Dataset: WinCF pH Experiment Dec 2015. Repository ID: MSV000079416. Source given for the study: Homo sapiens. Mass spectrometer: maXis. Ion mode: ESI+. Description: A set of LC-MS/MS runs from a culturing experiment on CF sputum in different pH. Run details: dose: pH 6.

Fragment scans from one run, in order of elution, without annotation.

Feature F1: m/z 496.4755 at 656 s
large (10-100%): m/z 496.4737 / 494.5599 / 493.5605 / 479.5048 / 478.4588 / 476.5405 / 451.3224 / 448.1899 / 429.3400 / 423.4152 / 422.3977 / 419.9873 / 403.4318 / 378.4021 / 347.3683 / 308.3370 / 282.1411 / 273.3354 / 242.2836 / 209.1436 / 183.1751 / 163.1378 / 163.1098 / 163.0743 / 137.1285 / 124.1104 / 110.1008 / 109.0998 / 107.0868
small (0-10%): m/z 376.4143 / 298.3214 / 281.1070 / 270.2873 / 229.1561 / 149.0126 / 127.0368

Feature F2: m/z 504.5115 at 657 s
large (10-100%): m/z 504.5104 / 502.4971 / 502.4583 / 191.0655 / 123.1125
small (0-10%): m/z 502.2239 / 465.2966 / 460.3058 / 459.3807 / 459.1932 / 458.4140 / 447.2952 / 445.3813 / 443.3824 / 442.4368 / 420.3077 / 417.3093 / 414.2934 / 408.4228 / 399.3260 / 364.7298 / 341.1740 / 325.2158 / 280.2966 / 258.1181 / 250.2566 / 247.1012 / 245.1053 / 231.1820 / 195.1013 / 165.1620 / 164.1442 / 163.1448 / 161.1375 / 149.1431 / 130.0247

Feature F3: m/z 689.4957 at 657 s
large (10-100%): m/z 689.4900 / 687.5667 / 684.8683 / 648.7274 / 631.5013 / 630.5275 / 629.4862 / 628.5375 / 577.5101 / 577.3546 / 572.4620 / 553.4680 / 551.5197 / 544.8450 / 532.4249 / 479.4203 / 468.5269 / 466.5394 / 436.4858 / 408.4068 / 390.3120 / 351.3652 / 312.2936 / 260.2432 / 239.1322 / 238.1740 / 237.1106 / 209.0652 / 204.1391 / 184.1227 / 169.1974 / 135.1149 / 133.1051 / 119.9763 / 118.0873 / 111.1165

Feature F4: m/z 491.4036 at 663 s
large (10-100%): m/z 489.4921 / 489.4232 / 489.3268 / 489.1773 / 488.4919 / 488.4397 / 476.5181 / 474.4569 / 434.1405 / 432.3846 / 431.3862 / 423.3955 / 401.2679 / 399.1720 / 360.3512 / 354.1626 / 336.1736 / 322.3499 / 313.3316 / 294.2763 / 286.3033 / 277.2502 / 270.3140 / 269.2878 / 268.3043 / 265.0700 / 261.2067 / 256.2643 / 254.2717 / 240.2588 / 239.2342 / 218.0860 / 189.1637 / 151.0969 / 151.0724 / 142.0794

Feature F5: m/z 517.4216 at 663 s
large (10-100%): m/z 517.4268 / 515.5416 / 515.4379 / 515.3932 / 514.5336 / 473.3252 / 471.4198 / 457.4451 / 457.3820 / 446.4276 / 439.3156 / 374.3455 / 363.1795 / 342.0125 / 307.1131 / 270.3199 / 268.2945 / 234.7386 / 234.1907 / 233.2000 / 233.1781 / 233.1453 / 231.1742 / 226.2490 / 197.1061 / 177.1553 / 166.0885 / 158.9674 / 155.1037 / 151.1423 / 147.1183 / 133.1031 / 132.1028 / 122.0695 / 121.0962 / 109.0768

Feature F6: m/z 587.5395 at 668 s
large (10-100%): m/z 587.5397 / 585.6067 / 585.5064 / 585.4445 / 584.5209 / 544.6434 / 543.4687 / 542.4512 / 531.4720 / 530.4617 / 529.4385 / 521.5707 / 518.2572 / 377.2297 / 347.3806 / 346.3106 / 306.2688 / 305.2155 / 286.3184 / 284.3271 / 284.2802 / 281.1716 / 273.2939 / 261.2469 / 257.1567 / 244.9208 / 235.1273 / 234.1650 / 179.1762 / 169.1218 / 139.1489 / 132.1003 / 123.1162 / 111.1192 / 109.0989 / 107.0881

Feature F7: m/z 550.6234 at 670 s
large (10-100%): m/z 550.6218 / 548.5630 / 547.4445 / 534.5579 / 520.5733 / 506.5647 / 493.5592 / 492.5406 / 464.5043 / 326.3189 / 311.2931 / 288.2957 / 283.2648 / 282.3061 / 277.2148 / 272.2951 / 271.2660 / 270.2705 / 268.3089 / 264.2595 / 255.2748 / 254.2776 / 219.1658 / 165.1278 / 154.1087 / 97.1099
small (0-10%): m/z 536.5755 / 506.5455 / 489.3402 / 387.3539 / 380.2852 / 284.2857 / 251.0685 / 233.1434 / 159.1140 / 124.0885

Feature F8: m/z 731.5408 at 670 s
large (10-100%): m/z 731.5399 / 729.6463 / 729.5902 / 729.5269 / 729.4067 / 673.5388 / 672.5009 / 671.6172 / 547.4432 / 522.6055 / 513.5081 / 492.5381 / 477.4172 / 468.5456 / 466.5352 / 455.0421 / 449.2931 / 448.3076 / 430.3331 / 425.3781 / 411.4068 / 369.2710 / 329.2631 / 321.2929 / 321.2039 / 315.1897 / 260.9411 / 249.2543 / 197.1072 / 184.0652 / 179.0853 / 167.0749 / 163.1068 / 137.1295 / 124.0509 / 109.0780

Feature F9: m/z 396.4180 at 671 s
large (10-100%): m/z 396.4140 / 394.3846 / 278.1284 / 172.1682 / 164.1193 / 158.1549 / 144.1372 / 139.1143 / 139.0487 / 125.1082 / 111.1169 / 109.0998 / 98.0692
small (0-10%): m/z 394.3395 / 383.3109 / 377.1706 / 355.2263 / 336.1412 / 334.0924 / 327.2708 / 305.2386 / 296.3606 / 296.2990 / 252.0610 / 251.2316 / 239.0470 / 228.2271 / 193.0857 / 186.1819 / 177.1687 / 173.1722 / 152.1496 / 145.1384 / 135.1153 / 121.0745 / 97.1050

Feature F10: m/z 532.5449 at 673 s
large (10-100%): m/z 532.5479 / 530.4833 / 529.4658 / 474.4461 / 473.2450 / 471.4084 / 470.2441 / 433.3419 / 421.2238 / 405.2537 / 403.3151 / 397.1506 / 396.4220 / 325.1892 / 308.2879 / 297.1594 / 295.2195 / 284.3061 / 282.2822 / 280.2618 / 271.2740 / 254.2473 / 253.2499 / 242.2797 / 220.0671 / 193.0034 / 173.0210 / 163.0011 / 159.1185 / 152.0814 / 142.9367 / 139.1499 / 125.0975 / 123.0339 / 109.0980 / 95.0923

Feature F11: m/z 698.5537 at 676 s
large (10-100%): m/z 696.7310 / 695.6193 / 561.5133 / 561.4996 / 560.5002 / 327.1449 / 309.1287 / 271.0804 / 254.0735 / 253.0680 / 235.0565 / 219.1199 / 209.0764 / 207.0647 / 191.0643 / 181.0459
small (0-10%): m/z 695.6556 / 623.3790 / 523.6080 / 522.5707 / 498.5236 / 467.5114 / 445.4228 / 344.9551 / 311.1877 / 223.2442 / 218.0618 / 181.0869 / 165.1593 / 165.0520 / 162.9985 / 158.9568 / 132.0984 / 125.0705 / 124.0924 / 121.0958

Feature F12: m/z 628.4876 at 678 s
large (10-100%): m/z 626.6457 / 626.6144 / 572.4822 / 571.4550 / 570.4771 / 568.5778 / 561.5010 / 560.4982 / 555.2654 / 166.0933 / 151.1419 / 141.0857 / 132.1013 / 111.1144
small (0-10%): m/z 626.6258 / 609.5643 / 562.5077 / 545.5366 / 522.6088 / 428.3997 / 406.2162 / 391.2670 / 374.1678 / 351.2088 / 337.2673 / 312.3499 / 280.2866 / 264.2708 / 255.1024 / 239.2368 / 195.2179 / 191.1755 / 123.1158 / 116.0911 / 105.0718 / 97.1029

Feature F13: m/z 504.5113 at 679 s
large (10-100%): m/z 504.5166
small (0-10%): m/z 502.5290 / 501.5338 / 494.6764 / 490.3704 / 464.3941 / 460.4014 / 458.3647 / 401.2049 / 350.8861 / 350.3984 / 349.3981 / 333.3299 / 305.2700 / 303.2380 / 292.0575 / 289.2783 / 284.2907 / 281.1271 / 280.1779 / 270.3088 / 265.2629 / 264.2698 / 256.2923 / 247.2491 / 242.2543 / 233.0881 / 183.1429 / 177.0868 / 164.0124 / 162.0605 / 151.0849 / 145.0307 / 137.1263 / 111.1190 / 107.0848

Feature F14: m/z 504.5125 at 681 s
large (10-100%): m/z 504.5142 / 489.4821 / 460.3679 / 445.3878 / 445.3375 / 443.4224 / 422.4155 / 415.3118 / 349.2610 / 347.2392 / 302.2629 / 302.1972 / 264.2642 / 254.2091 / 241.2655 / 236.2066 / 205.1384 / 176.0674 / 137.0915 / 136.1273 / 123.1153 / 119.0880 / 111.0521
small (0-10%): m/z 502.4448 / 501.4806 / 496.8680 / 459.3021 / 457.3763 / 407.4172 / 359.1155 / 270.3106 / 256.2576 / 194.1898 / 184.0697 / 124.0855 / 109.1000

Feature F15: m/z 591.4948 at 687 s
large (10-100%): m/z 591.4902 / 589.4764 / 533.4545 / 531.4703 / 529.4515 / 492.5647 / 471.4547 / 469.4066 / 421.2755 / 351.2508 / 327.3410 / 311.3110 / 310.3040 / 309.3266 / 309.2953 / 308.2946 / 307.2794 / 306.2763 / 282.2886 / 265.2709 / 264.2714 / 239.1514 / 213.1007 / 189.1721 / 177.0867 / 167.1613 / 166.0963 / 102.0619
small (0-10%): m/z 429.4550 / 410.3347 / 327.1700 / 307.3135 / 261.1973 / 240.2625 / 151.1361 / 125.1282

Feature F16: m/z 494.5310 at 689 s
large (10-100%): m/z 494.5314 / 492.5509
small (0-10%): m/z 491.5148 / 491.4032 / 479.5114 / 456.4535 / 454.4934 / 450.5076 / 440.4607 / 436.4271 / 436.3192 / 366.3901 / 324.1511 / 317.2021 / 286.3051 / 284.2971 / 270.3115 / 263.0655 / 256.2604 / 254.2733 / 242.2833 / 233.0952 / 210.1146 / 205.0365 / 186.1828 / 181.0914 / 167.1570 / 165.1659 / 150.1049 / 149.1444 / 125.1408 / 123.0407 / 111.1153 / 111.0902 / 109.0983 / 101.0748

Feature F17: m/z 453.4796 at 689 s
large (10-100%): m/z 453.4815 / 451.2148 / 450.4757 / 423.1813 / 415.2767 / 398.2496 / 371.1851 / 353.3572 / 336.1757 / 333.1895 / 310.3460 / 287.3050 / 285.3324 / 285.2932 / 284.2924 / 267.2999 / 255.9784 / 253.2694 / 252.2669 / 243.2917 / 242.2844 / 218.1049 / 216.9175 / 215.2635 / 214.2518 / 212.2061 / 187.2251 / 186.2206 / 168.1660 / 158.1873 / 107.0811
small (0-10%): m/z 371.3345 / 282.2828 / 281.1316 / 182.1872 / 95.0867

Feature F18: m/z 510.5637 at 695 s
large (10-100%): m/z 510.5645 / 508.5486 / 492.5461 / 286.3069 / 258.2844 / 256.2635 / 254.2848
small (0-10%): m/z 492.5997 / 490.5351 / 469.3784 / 464.5284 / 463.3143 / 436.4908 / 436.4154 / 423.4689 / 422.4427 / 336.3590 / 312.3370 / 296.3372 / 294.1972 / 287.3126 / 284.2950 / 282.3186 / 270.2885 / 269.3033 / 268.2948 / 264.2600 / 254.2170 / 242.2872 / 226.2660 / 226.2451 / 219.1344 / 169.0390 / 168.1356 / 149.1375 / 133.0860

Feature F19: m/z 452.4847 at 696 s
large (10-100%): m/z 452.4881 / 448.9734 / 422.4312 / 415.2424 / 413.2784 / 412.0927 / 405.2700 / 394.4128 / 379.1229 / 353.2432 / 352.3620 / 320.3308 / 313.3317 / 285.3008 / 284.2959 / 270.3092 / 267.2895 / 256.0593 / 252.2667 / 242.2839 / 214.2581 / 214.2217 / 210.2175 / 209.0739 / 198.1844 / 186.2215 / 181.8422 / 164.1592 / 158.1882 / 143.1479 / 126.1010 / 113.1219 / 112.1093 / 111.1172 / 100.0785 / 98.1020

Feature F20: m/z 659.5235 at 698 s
large (10-100%): m/z 659.5233 / 657.5871 / 657.5267 / 656.5673 / 643.6109 / 641.5599 / 615.5201 / 600.5049 / 599.5611 / 599.5054 / 590.5800 / 579.4489 / 570.5395 / 566.6808 / 546.3842 / 545.4041 / 539.4638 / 536.5634 / 504.3935 / 495.2646 / 409.2806 / 403.3460 / 402.3286 / 361.3034 / 350.1603 / 319.1475 / 311.3063 / 306.2885 / 286.3084 / 267.1297 / 256.2604 / 207.1303 / 179.1031 / 142.0915 / 124.0799 / 123.1174

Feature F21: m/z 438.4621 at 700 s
large (10-100%): m/z 438.4613 / 435.4424 / 315.1693 / 314.3335 / 313.3204 / 312.3206 / 284.2893 / 281.3035 / 280.2944 / 270.2784 / 262.2762 / 253.2790 / 242.2909 / 242.2399 / 239.1836 / 232.1343 / 226.0713 / 196.1962 / 135.0081 / 126.1254 / 125.0785 / 112.1200 / 109.1035 / 97.0984
small (0-10%): m/z 435.4133 / 434.3645 / 379.2054 / 351.1889 / 338.3184 / 325.2024 / 315.3811 / 295.3208 / 215.1093 / 167.0651 / 152.0897 / 98.0961

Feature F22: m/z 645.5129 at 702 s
large (10-100%): m/z 643.6749 / 643.5781 / 643.5706 / 643.5019 / 642.6138 / 604.3951 / 588.4871 / 587.4935 / 586.4978 / 585.5168 / 585.4738 / 574.5214 / 493.5547 / 487.4788 / 425.1907 / 391.2538 / 383.3549 / 364.2617 / 348.2074 / 346.2774 / 275.1309 / 271.3093 / 264.2606 / 262.2505 / 262.0381 / 252.2645 / 250.2572 / 212.2267 / 181.1855 / 167.1704 / 152.0750 / 151.1253 / 137.0857 / 125.0807 / 124.0844 / 118.0869

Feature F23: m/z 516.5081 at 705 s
large (10-100%): m/z 514.5267 / 514.3399 / 513.4386 / 512.9657 / 489.2042 / 486.0917 / 474.3644 / 472.4137 / 471.4117 / 461.4811 / 457.3692 / 446.3963 / 441.7990 / 435.4373 / 360.3484 / 347.1725 / 343.0547 / 321.1577 / 280.2884 / 279.1180 / 268.2981 / 265.1877 / 263.2617 / 250.2378 / 241.1147 / 231.0870 / 228.9975 / 199.0490 / 191.1771 / 151.0908 / 143.0872 / 137.0574 / 133.0654 / 125.1360 / 112.1113 / 111.1180

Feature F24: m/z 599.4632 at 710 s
large (10-100%): m/z 599.4605 / 597.5953 / 596.4817 / 493.5656 / 492.5342 / 311.2936
small (0-10%): m/z 597.5414 / 596.5254 / 567.4504 / 541.0422 / 510.5808 / 507.3964 / 495.5859 / 494.5488 / 483.4335 / 482.5230 / 419.0332 / 391.2751 / 388.3510 / 383.1930 / 359.2608 / 338.3380 / 312.2833 / 306.2039 / 283.3336 / 280.3067 / 255.2898 / 252.2655 / 249.1587 / 165.1621 / 137.1304 / 125.1279 / 124.0849 / 123.1189 / 118.0841 / 95.0865

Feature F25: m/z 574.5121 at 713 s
large (10-100%): m/z 574.5080 / 572.5827 / 571.5510 / 517.4478 / 313.2944 / 312.2920 / 311.2903
small (0-10%): m/z 572.6521 / 572.5070 / 572.4738 / 557.4809 / 518.4527 / 517.5170 / 494.5661 / 416.4227 / 397.1820 / 389.3321 / 377.4032 / 377.3105 / 353.3228 / 350.3694 / 335.9601 / 311.3340 / 304.2853 / 303.2631 / 294.2641 / 285.2529 / 284.2840 / 281.2414 / 268.3017 / 265.1874 / 204.1269 / 150.0981 / 133.0857 / 127.1142 / 122.0840

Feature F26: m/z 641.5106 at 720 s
large (10-100%): m/z 641.5106 / 621.5165 / 595.5270 / 585.4949 / 524.5840 / 503.5025 / 482.5303 / 431.4595 / 423.4080 / 373.3732 / 357.3463 / 342.3087 / 333.3477 / 321.1605 / 312.3016 / 286.3043 / 283.2808 / 266.2638 / 265.2729 / 264.2720 / 252.2584 / 224.1549 / 191.1843 / 163.1427 / 153.1639 / 152.1005 / 149.1314 / 148.0869 / 140.0673 / 132.1039 / 124.0884 / 111.1168 / 109.1018 / 105.0700 / 104.0577 / 97.1031

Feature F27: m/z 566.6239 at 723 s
large (10-100%): m/z 566.6293 / 564.5872 / 563.5225 / 563.4847 / 521.5875 / 510.5667 / 507.5668 / 506.5546 / 473.3936 / 397.2787 / 321.2090 / 316.1024 / 311.2930 / 297.3112 / 296.3381 / 284.3187 / 284.2901 / 283.3190 / 283.2640 / 282.3153 / 282.2768 / 271.3194 / 269.3025 / 268.2946 / 264.2654 / 254.2857 / 230.2451 / 198.9707 / 167.0647 / 134.0921 / 104.0706
small (0-10%): m/z 564.6501 / 564.3250 / 298.3404 / 265.2732 / 158.9611

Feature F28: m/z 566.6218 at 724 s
large (10-100%): m/z 564.6547 / 564.6147 / 562.6665 / 520.5758 / 510.5566 / 507.5694 / 363.1770 / 337.1269 / 336.2733 / 311.2923 / 308.2971 / 286.3136 / 283.3199 / 282.3113 / 282.2734 / 268.2977 / 265.2737 / 264.2675 / 258.2776 / 256.2670 / 254.2816 / 236.2430 / 227.2017 / 123.1198
small (0-10%): m/z 564.4504 / 481.2661 / 467.2784 / 462.7214 / 311.3542 / 305.3088 / 283.2634 / 270.3002 / 236.1029 / 200.0707 / 116.0683 / 104.0681

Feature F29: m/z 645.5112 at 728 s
large (10-100%): m/z 645.5106 / 588.5242 / 587.5344 / 585.4942 / 177.1185
small (0-10%): m/z 643.5516 / 642.5975 / 637.2568 / 587.4796 / 586.4642 / 585.3786 / 576.4713 / 574.4922 / 527.4497 / 525.5092 / 494.5640 / 459.2887 / 411.4351 / 405.9092 / 389.3217 / 340.3019 / 292.2579 / 277.3466 / 263.2481 / 262.2583 / 260.2281 / 259.1069 / 258.0073 / 255.9772 / 195.1103 / 142.0939 / 125.1283 / 125.0772 / 124.0903 / 111.1141 / 109.1040

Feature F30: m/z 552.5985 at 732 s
large (10-100%): m/z 552.5968 / 550.6221 / 550.5635 / 535.5619 / 534.5598 / 506.6035 / 506.5501 / 495.5690 / 494.5648 / 493.5512 / 492.5417 / 429.3152 / 324.3500 / 284.2818 / 282.3163 / 270.3171 / 270.2670 / 268.2960 / 266.2858 / 265.2676 / 264.2647 / 263.2288 / 254.2836 / 235.2388 / 226.2457 / 221.0038 / 212.2514 / 210.1049 / 194.0870 / 177.9158 / 169.1566 / 167.1794 / 149.0635 / 117.0832 / 109.0998 / 107.0466

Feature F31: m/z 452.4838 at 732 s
large (10-100%): m/z 452.4819 / 256.2632 / 228.2316
small (0-10%): m/z 450.8477 / 436.7140 / 436.3194 / 431.4001 / 413.2780 / 383.2274 / 353.3723 / 350.3778 / 334.1632 / 327.1648 / 315.1062 / 300.9900 / 296.3393 / 293.1744 / 284.2972 / 243.2903 / 235.1546 / 231.0632 / 230.2420 / 229.2322 / 226.2625 / 200.1961 / 191.0315 / 187.1036 / 181.1798 / 167.0723 / 148.0902 / 144.1398 / 130.1369 / 124.0860 / 101.0628 / 98.1071 / 95.0906

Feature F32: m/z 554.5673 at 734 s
large (10-100%): m/z 554.5709 / 552.6152 / 552.5311 / 551.6373 / 536.5713 / 534.5679 / 521.5883 / 514.3434 / 508.6200 / 507.5745 / 506.5745 / 495.5833 / 494.5667 / 464.5252 / 327.2334 / 323.3969 / 297.3421 / 283.3217 / 283.2839 / 282.3152 / 281.2421 / 268.2949 / 266.2796 / 264.2656 / 264.1698 / 259.2813 / 258.2879 / 255.2881 / 254.2851 / 226.2535 / 225.1606 / 210.1005 / 209.0817 / 203.1398 / 158.9661 / 120.0538

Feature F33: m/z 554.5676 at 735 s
large (10-100%): m/z 554.5701 / 552.6142 / 551.6395 / 535.5838 / 534.5685 / 507.5730 / 506.5609 / 504.5296 / 501.3153 / 495.5763 / 494.5706 / 493.5490 / 492.5706 / 464.5171 / 448.4783 / 363.2613 / 317.3261 / 313.3300 / 283.3159 / 282.3134 / 277.2155 / 271.3235 / 268.3010 / 267.2804 / 266.2835 / 265.2671 / 255.2853 / 254.2857 / 245.2318 / 226.2687 / 224.0639 / 221.0744 / 166.1613 / 128.1489 / 123.1189 / 66.9458

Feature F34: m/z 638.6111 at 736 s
large (10-100%): m/z 636.6008 / 635.6050 / 620.5886 / 602.5734 / 592.5747 / 504.4448 / 497.2242 / 494.5698 / 464.5033 / 459.4655 / 457.4904 / 369.2916 / 356.3531 / 340.2961 / 313.3018 / 311.3010 / 307.1498 / 287.3016 / 286.3269 / 282.2749 / 280.2557 / 278.2790 / 268.3003 / 264.2665 / 253.2669 / 252.2673 / 250.2507 / 220.1590 / 216.9292 / 208.8917 / 205.0536 / 190.1258 / 140.1383 / 138.1016 / 123.1160 / 118.1250

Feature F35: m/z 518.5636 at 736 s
large (10-100%): m/z 518.5574 / 516.5036 / 516.4005 / 515.5419 / 515.3530 / 506.9662 / 504.5151 / 502.5022 / 475.8096 / 475.4064 / 474.4923 / 471.4615 / 381.2411 / 375.2638 / 347.3996 / 329.3292 / 310.3355 / 309.1639 / 308.3391 / 295.2440 / 284.3071 / 280.2651 / 271.3182 / 256.1057 / 242.2987 / 223.0948 / 219.2043 / 198.8583 / 177.0453 / 151.1540 / 151.1320 / 137.1338 / 135.1229 / 125.1400 / 120.9876 / 107.0853

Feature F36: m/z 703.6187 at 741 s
large (10-100%): m/z 703.6170 / 701.6616 / 701.5861 / 701.4470 / 655.6298 / 645.5466 / 644.5043 / 643.5888 / 643.5685 / 571.5375 / 521.5706 / 495.5570 / 494.5589 / 448.2619 / 417.0311 / 379.2975 / 334.8272 / 326.3117 / 297.0903 / 227.0367 / 208.1158 / 204.1429 / 185.0733 / 184.0732 / 181.0827 / 176.0752 / 141.0934 / 137.1310 / 124.0877 / 113.1293
small (0-10%): m/z 565.5507 / 563.4630 / 333.2068 / 279.1608 / 165.0912 / 126.0641

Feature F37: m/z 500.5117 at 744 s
large (10-100%): m/z 500.5150 / 498.5713 / 497.5717
small (0-10%): m/z 498.3501 / 497.4701 / 497.3565 / 496.5662 / 495.5696 / 484.1276 / 460.4584 / 460.1599 / 424.2573 / 373.1679 / 347.3479 / 329.1563 / 291.2614 / 291.2240 / 287.3206 / 282.2996 / 255.2829 / 254.2817 / 249.0232 / 241.1990 / 236.9908 / 229.0646 / 227.2526 / 195.0926 / 193.0791 / 193.0073 / 190.1732 / 180.8996 / 158.9692 / 148.9899 / 147.0840 / 135.1123 / 111.1163

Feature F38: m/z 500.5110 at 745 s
large (10-100%): m/z 500.5143 / 498.5763 / 497.5731
small (0-10%): m/z 497.4923 / 496.9604 / 496.5660 / 458.5138 / 445.3455 / 440.1169 / 420.3422 / 384.2579 / 373.2127 / 365.1179 / 317.2439 / 301.1298 / 289.1506 / 287.2977 / 277.1819 / 272.3169 / 267.1305 / 258.2630 / 255.2852 / 254.2858 / 248.1541 / 244.2795 / 243.2836 / 191.0288 / 175.0436 / 166.0924 / 164.0669 / 163.0576 / 133.0586 / 124.0842 / 123.1206 / 123.0390 / 97.1022

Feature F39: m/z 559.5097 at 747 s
large (10-100%): m/z 559.5090 / 557.5773 / 556.5703 / 540.4888 / 509.2265 / 470.4756 / 457.2630 / 447.3823 / 337.1267 / 325.3071 / 309.1836 / 308.2904 / 307.2980 / 299.2994 / 286.3246 / 282.2727 / 280.2617 / 275.2655 / 275.2325 / 267.1466 / 256.9458 / 251.1065 / 245.2595 / 227.1272 / 199.1416 / 135.1141 / 130.1623 / 125.0916 / 124.0798 / 109.0780
small (0-10%): m/z 557.4708 / 526.4982 / 365.1949 / 354.3544 / 194.1157 / 180.1031

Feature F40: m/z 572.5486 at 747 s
large (10-100%): m/z 312.2923 / 311.2898 / 283.2585
small (0-10%): m/z 572.5465 / 570.9852 / 570.5417 / 569.6322 / 544.2760 / 453.4958 / 358.1743 / 349.1607 / 323.9104 / 313.2979 / 311.9688 / 311.3319 / 310.0651 / 293.2927 / 287.7459 / 286.8732 / 284.2679 / 283.3185 / 277.1024 / 268.2688 / 260.2449 / 256.2531 / 250.1309 / 233.0343 / 221.1422 / 177.0455 / 176.1209 / 167.1341 / 166.0923 / 165.9233 / 123.0765 / 118.0866 / 97.0982
